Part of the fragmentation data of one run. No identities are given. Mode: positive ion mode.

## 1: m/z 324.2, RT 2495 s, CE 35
strong (>30%): 268.2

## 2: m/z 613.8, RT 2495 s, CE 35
strong (>30%): 485.4 258.4 311.5 613.6 428.1 526.8 533.8 286.5 235.5 473.3

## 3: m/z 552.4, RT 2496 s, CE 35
strong (>30%): 507.5
medium (5-30%): 362.5 545.0 482.6

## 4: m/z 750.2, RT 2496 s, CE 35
strong (>30%): 566.2 567.8 713.9 717.4 729.5

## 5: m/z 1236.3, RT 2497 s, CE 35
strong (>30%): 1223.4
medium (5-30%): 937.5

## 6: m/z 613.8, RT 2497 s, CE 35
strong (>30%): 584.0 383.3

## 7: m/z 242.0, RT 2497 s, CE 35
strong (>30%): 200.9
medium (5-30%): 170.9 219.0 109.8
weak (<5%): 217.8 69.1

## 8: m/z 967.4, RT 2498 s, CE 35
strong (>30%): 869.9 936.5 911.6 949.2 967.5
medium (5-30%): 807.7 878.0

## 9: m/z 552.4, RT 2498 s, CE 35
strong (>30%): 510.8 313.2 471.1 544.0 506.5 489.1 535.4 399.8
medium (5-30%): 271.2 511.6

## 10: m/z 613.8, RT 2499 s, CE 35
strong (>30%): 399.2 240.4 160.6 426.8

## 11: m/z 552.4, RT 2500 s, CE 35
strong (>30%): 421.3 516.4 449.8 172.4 366.7

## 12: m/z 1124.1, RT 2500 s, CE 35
strong (>30%): 992.3
medium (5-30%): 1104.3 1084.2 1097.9 1124.2

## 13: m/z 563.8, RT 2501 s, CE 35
strong (>30%): 524.9 416.4 373.0 189.1 446.0 333.5 458.1 546.1 254.7 522.1 313.0

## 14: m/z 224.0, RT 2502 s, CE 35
strong (>30%): 183.0 207.2
medium (5-30%): 206.5 193.0
weak (<5%): 200.9 196.2 207.9

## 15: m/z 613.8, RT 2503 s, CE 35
strong (>30%): 500.1 543.6 493.6 552.3 607.3 324.4 456.0 573.1
medium (5-30%): 567.1 596.8 452.1 292.7

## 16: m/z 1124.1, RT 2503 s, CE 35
strong (>30%): 1111.2 891.0 1095.9 1124.3
medium (5-30%): 907.6

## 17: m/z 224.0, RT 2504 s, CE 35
strong (>30%): 182.9 207.1
medium (5-30%): 200.9 178.9 193.0
weak (<5%): 135.1 164.9 175.1 123.1

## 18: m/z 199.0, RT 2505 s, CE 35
strong (>30%): 181.0 157.9 111.0
medium (5-30%): 97.1 82.9 120.9 142.0 180.0
weak (<5%): 108.2

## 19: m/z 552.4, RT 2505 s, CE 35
strong (>30%): 419.7 514.3 442.5 535.4
medium (5-30%): 509.2

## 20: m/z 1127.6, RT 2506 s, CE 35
strong (>30%): 1108.3 1062.6
medium (5-30%): 732.5

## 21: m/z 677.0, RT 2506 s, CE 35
strong (>30%): 603.9 615.8 459.4 491.1 564.5
medium (5-30%): 316.7

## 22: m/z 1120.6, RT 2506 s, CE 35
strong (>30%): 890.0 1017.0 990.3

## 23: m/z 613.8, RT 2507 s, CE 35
strong (>30%): 199.2 596.3 434.2 369.4

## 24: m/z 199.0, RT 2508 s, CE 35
strong (>30%): 157.9 181.2 180.3
medium (5-30%): 97.0 110.9 83.0 125.1 74.0 98.1 69.0 100.0 196.2 182.4 83.8

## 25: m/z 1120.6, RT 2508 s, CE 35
strong (>30%): 990.1 368.8

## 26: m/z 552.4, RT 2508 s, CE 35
strong (>30%): 489.3 535.5 534.0 370.8 460.8
medium (5-30%): 434.1 532.3 515.8 302.0 340.4

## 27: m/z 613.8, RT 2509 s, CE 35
strong (>30%): 579.8 595.7
medium (5-30%): 579.0

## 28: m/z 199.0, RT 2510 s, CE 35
strong (>30%): 157.9 142.1
medium (5-30%): 111.0 163.2 180.5 97.0 140.2 137.1 157.1 128.2 181.1 87.0 85.0 70.1

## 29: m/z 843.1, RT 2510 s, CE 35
strong (>30%): 825.5 586.7

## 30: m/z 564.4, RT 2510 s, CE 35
strong (>30%): 547.4
medium (5-30%): 546.1
weak (<5%): 441.3 459.3 556.7

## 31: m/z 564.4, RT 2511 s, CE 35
strong (>30%): 547.3
weak (<5%): 557.3

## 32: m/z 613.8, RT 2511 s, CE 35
strong (>30%): 568.4 570.2 507.3

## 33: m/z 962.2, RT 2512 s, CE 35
strong (>30%): 649.8

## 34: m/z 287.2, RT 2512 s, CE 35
strong (>30%): 269.2 251.1 224.9
medium (5-30%): 139.0 246.4 159.2 255.8 258.9 231.3 223.2 176.8 199.0

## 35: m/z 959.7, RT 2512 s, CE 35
strong (>30%): 415.3

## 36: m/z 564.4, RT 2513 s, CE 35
strong (>30%): 547.4 546.8
medium (5-30%): 556.5 529.2 503.2 255.2 400.9 327.3
weak (<5%): 270.4 263.1

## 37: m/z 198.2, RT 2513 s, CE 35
strong (>30%): 97.0 83.0 121.0 180.1 107.0 92.9 114.0 128.0
medium (5-30%): 109.1 81.0 95.1 170.2 111.0 156.2

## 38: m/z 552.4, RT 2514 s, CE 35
strong (>30%): 529.8 486.4 444.4 535.3 534.4 491.4 519.1 542.2 462.0 509.3 451.5
medium (5-30%): 417.1 359.5 209.2

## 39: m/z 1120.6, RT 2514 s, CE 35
strong (>30%): 990.1

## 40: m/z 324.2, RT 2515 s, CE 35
strong (>30%): 268.1

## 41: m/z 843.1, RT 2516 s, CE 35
strong (>30%): 802.0 541.7 825.8 652.9 825.0

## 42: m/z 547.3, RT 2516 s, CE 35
strong (>30%): 459.0 520.1 529.1 483.5 505.2

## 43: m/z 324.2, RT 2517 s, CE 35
strong (>30%): 268.2

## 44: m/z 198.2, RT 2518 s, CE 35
strong (>30%): 120.9 96.9 180.3 124.9 83.2 197.8 93.0 163.2 107.0 136.9 95.1 111.0 156.1 82.6

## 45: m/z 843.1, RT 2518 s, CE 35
strong (>30%): 825.5 534.3
medium (5-30%): 842.9 824.8 447.4

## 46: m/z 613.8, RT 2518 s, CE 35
strong (>30%): 596.1 524.3 411.0
medium (5-30%): 556.9

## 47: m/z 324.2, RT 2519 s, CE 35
strong (>30%): 268.1

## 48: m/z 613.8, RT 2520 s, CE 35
strong (>30%): 558.6 373.2 427.6 591.9 502.9 414.8 568.1 569.3 596.0
medium (5-30%): 269.8 581.0 358.1

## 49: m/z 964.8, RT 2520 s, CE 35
strong (>30%): 856.6 946.6
medium (5-30%): 698.4 750.4 395.9

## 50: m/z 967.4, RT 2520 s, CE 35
strong (>30%): 967.8 403.9

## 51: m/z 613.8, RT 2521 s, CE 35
strong (>30%): 595.4 572.8 593.1 455.1 577.0
medium (5-30%): 567.2 439.2 264.6 569.1 517.0 382.0 411.8 369.2 477.4

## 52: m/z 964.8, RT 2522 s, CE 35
strong (>30%): 936.6 823.1 381.5 352.2

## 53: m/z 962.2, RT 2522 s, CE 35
strong (>30%): 962.4 890.0
medium (5-30%): 943.8 921.0 893.3 818.2 760.7

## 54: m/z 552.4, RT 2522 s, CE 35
strong (>30%): 535.6 506.2 324.3
medium (5-30%): 492.8 314.2 439.2 507.4 534.5 515.7 508.9

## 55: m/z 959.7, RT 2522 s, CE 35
strong (>30%): 512.4 932.0 831.8 879.2 565.4 797.7

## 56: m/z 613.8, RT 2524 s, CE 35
strong (>30%): 595.2
medium (5-30%): 484.8 564.7 499.2 596.0 594.2 455.2 566.9 482.0

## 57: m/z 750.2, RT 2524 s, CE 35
strong (>30%): 713.8 395.4

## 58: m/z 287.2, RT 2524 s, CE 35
strong (>30%): 269.2 266.6 203.0
medium (5-30%): 270.4 231.4 193.6 185.0 252.5 199.3 120.7 246.1 125.0 263.8 169.2

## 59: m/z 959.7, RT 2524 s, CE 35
strong (>30%): 844.0

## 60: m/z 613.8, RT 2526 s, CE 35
strong (>30%): 366.9 571.0 595.4 594.7
medium (5-30%): 321.2

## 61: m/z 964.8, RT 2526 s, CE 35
strong (>30%): 354.2 910.0
medium (5-30%): 356.2

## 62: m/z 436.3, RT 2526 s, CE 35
strong (>30%): 391.2
medium (5-30%): 373.1 227.3

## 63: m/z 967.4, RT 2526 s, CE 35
strong (>30%): 628.2

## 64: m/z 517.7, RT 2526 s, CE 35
strong (>30%): 387.4 499.1 457.2 377.3

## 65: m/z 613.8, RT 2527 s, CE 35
strong (>30%): 568.6 588.1 605.6 567.3 594.8 316.5 576.4 421.3
medium (5-30%): 593.9 590.8 525.0 505.9 613.7

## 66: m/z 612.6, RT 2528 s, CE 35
strong (>30%): 594.4 484.0 596.8 554.1 604.1 568.2
medium (5-30%): 516.3 523.1 595.2 603.0 558.2

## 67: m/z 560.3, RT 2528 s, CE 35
strong (>30%): 547.4 397.1 514.1 542.1 400.3 467.3
medium (5-30%): 531.8

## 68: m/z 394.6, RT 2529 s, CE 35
strong (>30%): 150.0 377.4 183.3 350.2 170.9 358.9 130.2

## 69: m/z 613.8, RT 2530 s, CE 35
strong (>30%): 436.0 212.9 342.4 467.1

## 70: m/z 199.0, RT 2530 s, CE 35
strong (>30%): 158.0 181.0 133.2 95.1
medium (5-30%): 92.9 79.2 97.0 109.1 83.0 137.0 171.0 106.5 135.2 163.1

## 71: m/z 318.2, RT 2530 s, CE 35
strong (>30%): 310.6 243.9 272.3 300.3 273.1 299.3 300.9 277.1 184.8
medium (5-30%): 250.9 286.8 111.1

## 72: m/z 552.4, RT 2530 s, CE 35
strong (>30%): 534.2 516.2 507.5 426.3
medium (5-30%): 313.0 541.6 463.9 435.3 479.8

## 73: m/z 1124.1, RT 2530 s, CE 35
strong (>30%): 1099.2 1124.5 1105.3 851.2

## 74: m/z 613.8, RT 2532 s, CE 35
strong (>30%): 595.7 540.0 496.1 229.5 537.8
medium (5-30%): 567.8 569.1 482.7 415.2 355.1

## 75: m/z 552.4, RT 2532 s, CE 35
strong (>30%): 507.4 498.9 535.3 534.0 385.7 506.5 516.4
medium (5-30%): 427.1 542.8 209.1 508.8 543.8

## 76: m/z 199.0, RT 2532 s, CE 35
strong (>30%): 157.9 97.0 181.2
medium (5-30%): 110.9 107.0 180.5 84.9 80.9 121.0 135.2 111.9 125.1 108.2 128.0

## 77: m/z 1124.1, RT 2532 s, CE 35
strong (>30%): 892.2

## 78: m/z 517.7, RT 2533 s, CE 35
strong (>30%): 454.4 337.1

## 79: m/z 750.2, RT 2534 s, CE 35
strong (>30%): 650.5 734.8 644.4 277.6
medium (5-30%): 507.1

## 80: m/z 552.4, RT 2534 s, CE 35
strong (>30%): 191.1 534.2 330.9
medium (5-30%): 537.1 485.2

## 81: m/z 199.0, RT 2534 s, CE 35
strong (>30%): 157.9 181.0 111.2 96.9 171.2 95.0
medium (5-30%): 82.9 92.0 100.0 166.1 109.9 71.0 107.7 112.2

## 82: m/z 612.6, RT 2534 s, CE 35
strong (>30%): 595.2

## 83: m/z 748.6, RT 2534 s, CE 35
strong (>30%): 692.2 701.2 488.9 735.4

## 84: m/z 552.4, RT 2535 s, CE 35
strong (>30%): 507.2 519.1 535.1 434.1 495.0 450.4

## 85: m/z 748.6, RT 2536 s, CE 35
strong (>30%): 695.4 465.8 712.2 730.7 696.7 730.0 329.1
medium (5-30%): 625.5

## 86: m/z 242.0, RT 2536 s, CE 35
strong (>30%): 201.0
weak (<5%): 212.3 218.9

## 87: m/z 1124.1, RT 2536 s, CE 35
strong (>30%): 1124.3 295.5

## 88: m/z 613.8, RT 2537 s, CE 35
strong (>30%): 578.7
medium (5-30%): 586.7 442.3 595.5 398.2

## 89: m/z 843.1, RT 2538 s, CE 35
strong (>30%): 807.1

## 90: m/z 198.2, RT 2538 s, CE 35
strong (>30%): 96.9 82.9 121.0 157.0 139.1 180.0
medium (5-30%): 69.2 95.1 80.9 110.0 106.9 156.2 151.1 114.2

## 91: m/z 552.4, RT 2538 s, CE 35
strong (>30%): 497.4 389.6 506.0 524.6 408.7 279.3 531.3

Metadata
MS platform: LTQ-FT (Thermo Fisher Scientific)
Sample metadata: blank or medium control
Study: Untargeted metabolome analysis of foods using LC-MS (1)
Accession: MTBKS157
